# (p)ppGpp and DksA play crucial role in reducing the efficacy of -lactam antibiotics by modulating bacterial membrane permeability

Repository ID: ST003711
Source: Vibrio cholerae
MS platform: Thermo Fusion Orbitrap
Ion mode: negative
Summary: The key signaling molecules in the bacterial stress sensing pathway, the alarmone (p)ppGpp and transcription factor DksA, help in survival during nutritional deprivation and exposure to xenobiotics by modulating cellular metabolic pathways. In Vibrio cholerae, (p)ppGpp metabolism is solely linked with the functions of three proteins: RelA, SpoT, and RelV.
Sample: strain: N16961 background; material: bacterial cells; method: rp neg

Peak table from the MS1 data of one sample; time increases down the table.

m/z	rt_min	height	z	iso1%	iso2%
356.8307	2.09	1.0e4	-	-	-
90.9952	2.09	1.0e4	-	-	-
267.9995	2.09	9.9e3	-	-	-
135.0311	2.09	8.5e3	-	-	-
314.0049	2.09	8.5e3	-	-	-
189.8706	2.09	7.8e3	-	-	-
215.1038	2.09	6.1e3	-	-	-
183.9131	2.09	4.6e3	-	-	-
269.9066	2.09	3.9e3	-	-	-
121.9044	2.09	2.7e3	-	-	-
220.1469	2.12	8.1e3	-	-	-
488.8289	2.12	7.0e3	-	-	-
148.0614	2.12	6.6e3	-	-	-
144.9432	2.12	6.5e3	-	-	-
207.9761	2.12	6.1e3	-	-	-
324.8811	2.12	5.0e3	-	-	-
507.8763	2.12	4.6e3	-	-	-
157.8628	2.12	4.1e3	-	-	-
170.9434	2.12	3.5e3	-	-	-
437.8315	2.12	3.2e3	-	-	-
316.8747	2.12	3.0e3	-	-	-
172.9579	2.12	2.8e3	-	-	-
191.9312	2.15	5.0e3	-	-	-
331.0644	2.15	3.5e3	-	-	-
292.8700	2.15	2.8e3	-	-	-
104.9283	2.15	2.7e3	-	-	-
232.9884	2.18	1.3e4	-	-	-
191.8550	2.18	1.2e4	-	-	-
223.9789	2.18	6.9e3	-	-	-
369.8440	2.18	4.6e3	-	-	-
357.8730	2.18	4.2e3	-	-	-
218.8761	2.18	3.8e3	-	-	-
261.8133	2.18	3.8e3	-	-	-
209.0043	2.18	3.3e3	-	-	-
197.8522	2.18	3.3e3	-	-	-
220.8452	2.18	3.3e3	-	-	-
257.8567	2.18	2.8e3	-	-	-
206.9887	2.21	3.6e4	-	-	-
174.9779	2.21	2.3e4	-	-	-
257.0281	2.21	2.0e4	-	-	-
216.9442	2.21	1.7e4	-	-	-
279.8577	2.21	1.7e4	-	-	-
233.9469	2.21	1.6e4	-	-	-
241.8843	2.21	1.6e4	-	-	-
311.9244	2.21	1.5e4	-	-	-
329.9294	2.21	1.4e4	-	-	-
277.8610	2.21	1.4e4	-	-	-
88.9879	2.21	1.3e4	-	-	-
274.9763	2.21	1.2e4	-	-	-
200.9718	2.21	1.2e4	-	-	-
151.0260	2.21	1.1e4	-	-	-
204.9934	2.21	1.0e4	-	-	-
251.9131	2.21	9.8e3	-	-	-
226.0156	2.21	9.3e3	-	-	-
141.8680	2.21	9.3e3	-	-	-
176.9749	2.21	8.2e3	-	-	-
282.8413	2.21	8.2e3	-	-	-
284.9318	2.21	6.6e3	-	-	-
301.8955	2.21	6.4e3	-	-	-
397.9169	2.21	5.8e3	-	-	-
117.9357	2.21	4.9e3	-	-	-
94.9948	2.21	3.8e3	-	-	-
232.9149	2.21	2.9e3	-	-	-
173.1182	2.21	2.9e3	-	-	-
126.0559	2.24	1.0e4	-	-	-
320.0850	2.24	7.5e3	-	-	-
268.9593	2.24	6.2e3	-	-	-
167.8366	2.24	6.2e3	-	-	-
256.8221	2.24	5.8e3	-	-	-
282.9709	2.24	5.1e3	-	-	-
143.8650	2.24	4.9e3	-	-	-
286.9084	2.24	4.8e3	-	-	-
158.8466	2.24	4.3e3	-	-	-
161.8756	2.24	4.0e3	-	-	-
327.9213	2.24	4.0e3	-	-	-
308.0989	2.26	1.2e4	-	-	-
303.0948	2.26	8.1e3	-	-	-
346.0560	2.26	6.3e3	-	-	-
325.0892	2.26	5.5e3	-	-	-
248.8872	2.26	5.1e3	-	-	-
172.8301	2.26	4.1e3	-	-	-
617.2247	2.26	3.6e3	-	-	-
130.9440	2.26	3.3e3	-	-	-
228.9634	2.26	3.2e3	-	-	-
304.8696	2.26	3.1e3	-	-	-
92.0097	2.26	3.1e3	-	-	-
303.9137	2.29	3.4e4	-	-	-
256.8934	2.29	1.1e4	-	-	-
257.0893	2.29	7.3e3	-	-	-
388.8914	2.29	7.0e3	-	-	-
391.8880	2.29	4.9e3	-	-	-
361.8724	2.29	4.3e3	-	-	-
301.9184	2.29	4.2e3	-	-	-
88.0120	2.29	3.3e3	-	-	-
195.8552	2.29	2.7e3	-	-	-
257.9138	2.32	2.8e4	-	-	-
226.9093	2.32	1.3e4	-	-	-
342.0962	2.32	8.4e3	-	-	-
416.8469	2.32	7.2e3	-	-	-
91.2350	2.32	6.1e3	-	-	-
392.8684	2.32	6.0e3	-	-	-
389.0793	2.32	4.9e3	-	-	-
403.8786	2.32	4.6e3	-	-	-
460.8559	2.32	3.8e3	-	-	-
426.0225	2.32	3.8e3	-	-	-
371.9011	2.35	2.8e4	-	-	-
209.9491	2.35	8.0e3	-	-	-
190.8883	2.35	4.5e3	-	-	-
176.9603	2.35	3.2e3	-	-	-
165.9290	2.35	3.2e3	-	-	-
91.0141	2.38	1.6e4	-	-	-
218.0670	2.38	1.2e4	-	-	-
365.8840	2.38	8.6e3	-	-	-
240.9028	2.38	6.3e3	-	-	-
106.9435	2.38	4.6e3	-	-	-
291.8837	2.38	4.5e3	-	-	-
217.8502	2.38	4.4e3	-	-	-
433.8371	2.38	3.1e3	-	-	-
255.9185	2.38	2.9e3	-	-	-
324.9892	2.41	1.2e4	-	-	-
325.9972	2.41	6.7e3	-	-	-
238.0253	2.41	6.2e3	-	-	-
392.9768	2.41	5.0e3	-	-	-
266.8509	2.41	3.8e3	-	-	-
290.0651	2.44	1.6e4	-	-	-
301.0211	2.44	1.5e4	-	-	-
545.9417	2.44	5.8e3	-	-	-
447.0248	2.44	4.5e3	-	-	-
533.1738	2.44	3.4e3	-	-	-
360.9984	2.47	2.1e4	-	-	-
319.0785	2.47	2.1e4	-	-	-
110.0246	2.47	1.6e4	-	-	-
333.0319	2.47	1.4e4	-	-	-
327.0238	2.47	1.3e4	-	-	-
316.0416	2.47	1.0e4	-	-	-
344.9875	2.47	8.6e3	-	-	-
357.0428	2.47	8.4e3	-	-	-
370.9948	2.47	8.2e3	-	-	-
385.9897	2.47	8.0e3	-	-	-
409.0139	2.47	7.7e3	-	-	-
390.9931	2.47	7.0e3	-	-	-
395.0113	2.47	6.7e3	-	-	-
394.9463	2.47	6.6e3	-	-	-
371.9214	2.47	5.5e3	-	-	-
280.0363	2.47	4.6e3	-	-	-
451.9781	2.47	4.6e3	-	-	-
401.0193	2.47	4.5e3	-	-	-
303.0181	2.47	4.3e3	-	-	-
342.9873	2.50	2.8e4	-	-	-
341.0393	2.50	2.4e4	-	-	-
200.0565	2.50	2.0e4	-	-	-
437.9674	2.50	1.9e4	-	-	-
144.9233	2.50	1.7e4	-	-	-
275.0101	2.50	1.5e4	-	-	-
328.0401	2.50	1.4e4	-	-	-
307.0554	2.50	1.3e4	-	-	-
540.0438	2.50	1.3e4	-	-	-
91.0141	2.50	1.2e4	-	-	-
90.9955	2.50	1.1e4	-	-	-
333.0942	2.50	1.0e4	-	-	-
331.0365	2.50	9.3e3	-	-	-
473.0741	2.50	8.0e3	-	-	-
140.0352	2.50	7.9e3	-	-	-
487.1321	2.50	7.7e3	-	-	-
112.0232	2.50	4.0e3	-	-	-
373.0203	2.50	3.9e3	-	-	-
112.0038	2.50	3.8e3	-	-	-
130.9440	2.50	3.6e3	-	-	-
130.9574	2.50	3.0e3	-	-	-
377.9561	2.53	2.9e4	-	-	-
359.0316	2.53	2.4e4	1	12	-
244.0596	2.53	2.0e4	-	-	-
369.0085	2.53	1.6e4	-	-	-
404.9751	2.53	1.5e4	-	-	-
477.9543	2.53	1.4e4	-	-	-
410.9746	2.53	1.2e4	-	-	-
341.0301	2.53	1.2e4	-	-	-
396.0274	2.53	1.1e4	-	-	-
379.9532	2.53	9.8e3	-	-	-
472.9627	2.53	8.5e3	-	-	-
152.0352	2.53	8.3e3	-	-	-
276.0178	2.53	7.5e3	-	-	-
347.0267	2.53	6.9e3	-	-	-
407.8982	2.53	5.3e3	-	-	-
243.0151	2.53	4.9e3	-	-	-
523.9600	2.53	4.3e3	-	-	-
412.9751	2.53	4.1e3	-	-	-
455.9724	2.56	2.8e4	1	21	-
403.9040	2.56	2.0e4	-	-	-
405.9011	2.56	2.0e4	-	-	-
383.9904	2.56	1.2e4	-	-	-
171.0298	2.56	6.8e3	-	-	-
445.9437	2.56	6.1e3	-	-	-
427.0187	2.56	4.5e3	-	-	-
505.9547	2.56	4.1e3	-	-	-
116.9207	2.56	3.9e3	-	-	-
377.0053	2.56	3.6e3	-	-	-
257.9184	2.56	3.3e3	-	-	-
304.9143	2.56	3.2e3	-	-	-
134.8660	2.59	1.5e4	-	-	-
190.0179	2.59	7.8e3	-	-	-
141.0192	2.59	4.0e3	-	-	-
169.8337	2.59	3.1e3	-	-	-
147.9398	2.59	2.9e3	-	-	-
311.8519	2.59	2.5e3	-	-	-
180.0527	2.62	6.7e3	-	-	-
263.0709	2.62	5.4e3	-	-	-
88.0120	2.62	4.4e3	-	-	-
243.8994	2.65	2.6e4	-	-	-
142.9961	2.65	1.2e4	-	-	-
127.0399	2.65	1.2e4	-	-	-
245.8950	2.65	1.1e4	-	-	-
127.8701	2.65	1.1e4	-	-	-
336.0605	2.65	9.1e3	-	-	-
228.9048	2.65	4.6e3	-	-	-
244.9855	2.65	4.5e3	-	-	-
410.8126	2.65	2.7e3	-	-	-
91.0115	2.68	1.2e4	-	-	-
363.8932	2.68	3.6e3	-	-	-
403.8788	2.68	3.1e3	-	-	-
125.0242	2.68	2.9e3	-	-	-
117.0192	2.71	3.6e4	-	-	-
164.9474	2.71	9.1e3	-	-	-
90.7736	2.71	5.3e3	-	-	-
136.8926	2.71	4.2e3	-	-	-
199.0976	2.71	3.9e3	-	-	-
232.9445	2.71	3.4e3	-	-	-
92.0097	2.71	3.1e3	-	-	-
174.0018	2.71	2.6e3	-	-	-
276.0177	2.74	2.5e4	-	-	-
321.0154	2.74	2.4e4	-	-	-
150.9828	2.74	1.6e4	-	-	-
389.0030	2.74	1.3e4	-	-	-
146.9613	2.74	1.3e4	-	-	-
278.0183	2.74	1.1e4	-	-	-
217.1194	2.74	1.1e4	-	-	-
370.9979	2.74	5.9e3	-	-	-
344.0052	2.74	4.5e3	-	-	-
292.0002	2.74	4.2e3	-	-	-
154.9281	2.74	4.2e3	-	-	-
179.8418	2.74	3.3e3	-	-	-
182.9546	2.74	3.1e3	-	-	-
250.9209	2.74	3.0e3	-	-	-
264.9812	2.74	2.7e3	-	-	-
342.9974	2.77	1.3e4	-	-	-
130.0872	2.77	5.5e3	-	-	-
426.0224	2.77	4.3e3	-	-	-
168.9907	2.77	4.0e3	-	-	-
296.9477	2.77	3.8e3	-	-	-
228.9603	2.80	1.9e4	-	-	-
91.0143	2.80	1.4e4	-	-	-
245.1145	2.80	7.4e3	-	-	-
324.9428	2.80	4.9e3	-	-	-
217.8501	2.80	4.6e3	-	-	-
162.9398	2.80	4.2e3	-	-	-
135.0311	2.80	4.0e3	-	-	-
164.8954	2.80	3.4e3	-	-	-
74.0245	2.80	2.5e3	-	-	-
146.9232	2.82	2.3e4	-	-	-
292.9090	2.82	8.2e3	-	-	-
232.9149	2.82	5.1e3	-	-	-
437.8313	2.82	3.8e3	-	-	-
155.0349	2.82	3.8e3	-	-	-
247.8850	2.82	3.2e3	-	-	-
292.8701	2.82	3.2e3	-	-	-
153.9124	2.82	2.7e3	-	-	-
134.0471	2.85	3.4e4	-	-	-
242.0106	2.85	2.0e4	-	-	-
199.8050	2.85	1.6e4	-	-	-
114.9897	2.85	6.9e3	-	-	-
76.0119	2.85	5.9e3	-	-	-
404.1314	2.85	5.2e3	-	-	-
183.9131	2.85	4.6e3	-	-	-
116.9207	2.85	3.4e3	-	-	-
173.1183	2.85	3.3e3	-	-	-
174.0230	2.88	2.6e4	-	-	-
321.0495	2.88	1.8e4	-	-	-
163.8973	2.88	9.1e3	-	-	-
259.0009	2.88	7.8e3	-	-	-
223.9630	2.88	6.1e3	-	-	-
91.2348	2.88	5.3e3	-	-	-
376.0667	2.88	4.2e3	-	-	-
130.0330	2.88	4.1e3	-	-	-
350.8585	2.88	4.1e3	-	-	-
454.0534	2.88	3.9e3	-	-	-
192.9589	2.88	3.9e3	-	-	-
334.8802	2.88	3.6e3	-	-	-
228.9048	2.88	3.6e3	-	-	-
309.9980	2.88	3.4e3	-	-	-
384.8625	2.88	3.0e3	-	-	-
158.0458	2.88	2.8e3	-	-	-
143.1076	2.88	2.1e3	-	-	-
289.1044	2.91	1.9e4	-	-	-
275.9188	2.91	1.1e4	-	-	-
279.0600	2.91	7.8e3	-	-	-
302.8990	2.91	7.6e3	-	-	-
196.9438	2.91	5.1e3	-	-	-
556.8162	2.91	4.2e3	-	-	-
377.8440	2.91	4.0e3	-	-	-
536.8229	2.91	3.7e3	-	-	-
112.0232	2.91	3.6e3	-	-	-
291.8838	2.91	3.4e3	-	-	-
179.0349	2.91	3.0e3	-	-	-
365.8494	2.91	3.0e3	-	-	-
153.8684	2.91	2.9e3	-	-	-
117.9285	2.94	3.6e4	-	-	-
146.9233	2.94	2.3e4	-	-	-
103.0399	2.94	1.4e4	-	-	-
209.9491	2.94	7.9e3	-	-	-
88.0120	2.94	4.5e3	-	-	-
201.1133	2.94	4.1e3	-	-	-
138.9067	2.94	3.4e3	-	-	-
595.6645	2.94	2.9e3	-	-	-
608.0795	2.94	2.7e3	-	-	-
201.0380	2.97	8.7e3	-	-	-
325.0655	2.97	6.2e3	-	-	-
396.8914	2.97	5.7e3	-	-	-
234.8558	2.97	4.8e3	-	-	-
342.8250	2.97	4.7e3	-	-	-
239.0675	2.97	4.4e3	-	-	-
369.8612	2.97	2.6e3	-	-	-
162.9823	3.00	1.1e4	-	-	-
350.0761	3.00	5.9e3	-	-	-
217.8840	3.00	5.7e3	-	-	-
224.8270	3.00	4.3e3	-	-	-
347.0475	3.00	4.3e3	-	-	-
401.8525	3.00	3.8e3	-	-	-
106.9435	3.00	3.7e3	-	-	-
212.8847	3.00	3.7e3	-	-	-
311.0863	3.00	3.7e3	-	-	-
265.8901	3.00	3.6e3	-	-	-
152.9253	3.00	2.8e3	-	-	-
252.9968	3.03	1.3e4	-	-	-
275.9062	3.03	1.1e4	-	-	-
261.8926	3.03	9.5e3	-	-	-
215.8869	3.03	8.5e3	-	-	-
263.8897	3.03	8.2e3	-	-	-
205.0354	3.03	6.0e3	-	-	-
191.9315	3.03	5.1e3	-	-	-
271.9214	3.03	5.1e3	-	-	-
251.8637	3.03	4.6e3	-	-	-
297.8619	3.03	4.2e3	-	-	-
269.9066	3.03	4.0e3	-	-	-
343.9063	3.03	3.8e3	-	-	-
188.8614	3.03	3.5e3	-	-	-
171.1026	3.06	5.0e3	-	-	-
297.8273	3.06	4.3e3	-	-	-
300.9024	3.06	4.1e3	-	-	-
305.8608	3.06	3.4e3	-	-	-
223.9021	3.06	3.4e3	-	-	-
385.8679	3.06	3.3e3	-	-	-
311.8520	3.06	3.0e3	-	-	-
125.0242	3.06	2.5e3	-	-	-
633.1272	3.09	1.4e4	1	35	-
136.8630	3.09	1.2e4	-	-	-
162.0421	3.09	1.1e4	-	-	-
439.8886	3.09	8.4e3	-	-	-
655.1093	3.09	6.0e3	-	-	-
199.0976	3.09	3.8e3	-	-	-
324.8463	3.09	3.8e3	-	-	-
182.9000	3.09	3.7e3	-	-	-
375.8781	3.12	1.4e4	-	-	-
330.8993	3.12	3.9e3	-	-	-
246.8645	3.12	3.8e3	-	-	-
135.0308	3.12	3.4e3	-	-	-
456.8789	3.12	3.2e3	-	-	-
414.7894	3.12	2.7e3	-	-	-
257.9189	3.12	2.6e3	-	-	-
353.8962	3.15	1.6e4	-	-	-
232.9319	3.15	1.0e4	-	-	-
91.2349	3.15	7.4e3	-	-	-
90.7729	3.15	6.0e3	-	-	-
320.8865	3.15	5.7e3	-	-	-
437.8486	3.15	3.8e3	-	-	-
263.8558	3.15	3.7e3	-	-	-
301.9183	3.15	3.3e3	-	-	-
140.0352	3.15	3.2e3	-	-	-
218.0493	3.18	1.4e4	-	-	-
201.8021	3.18	5.0e3	-	-	-
460.8558	3.18	4.1e3	-	-	-
222.8299	3.18	3.9e3	-	-	-
209.0043	3.18	3.9e3	-	-	-
340.9933	3.18	3.5e3	-	-	-
250.9210	3.18	3.1e3	-	-	-
308.0989	3.18	2.7e3	-	-	-
88.0038	3.21	1.3e4	-	-	-
311.0999	3.21	9.1e3	-	-	-
337.0445	3.21	8.4e3	-	-	-
492.8058	3.21	7.1e3	-	-	-
324.8809	3.21	6.3e3	-	-	-
166.9243	3.21	6.0e3	-	-	-
134.9878	3.21	5.7e3	-	-	-
343.8674	3.21	5.6e3	-	-	-
283.9134	3.21	5.1e3	-	-	-
190.8883	3.21	3.9e3	-	-	-
462.8787	3.21	3.7e3	-	-	-
82.9717	3.24	3.5e4	-	-	-
219.9312	3.24	6.3e3	-	-	-
213.8732	3.24	5.6e3	-	-	-
177.8447	3.24	4.1e3	-	-	-
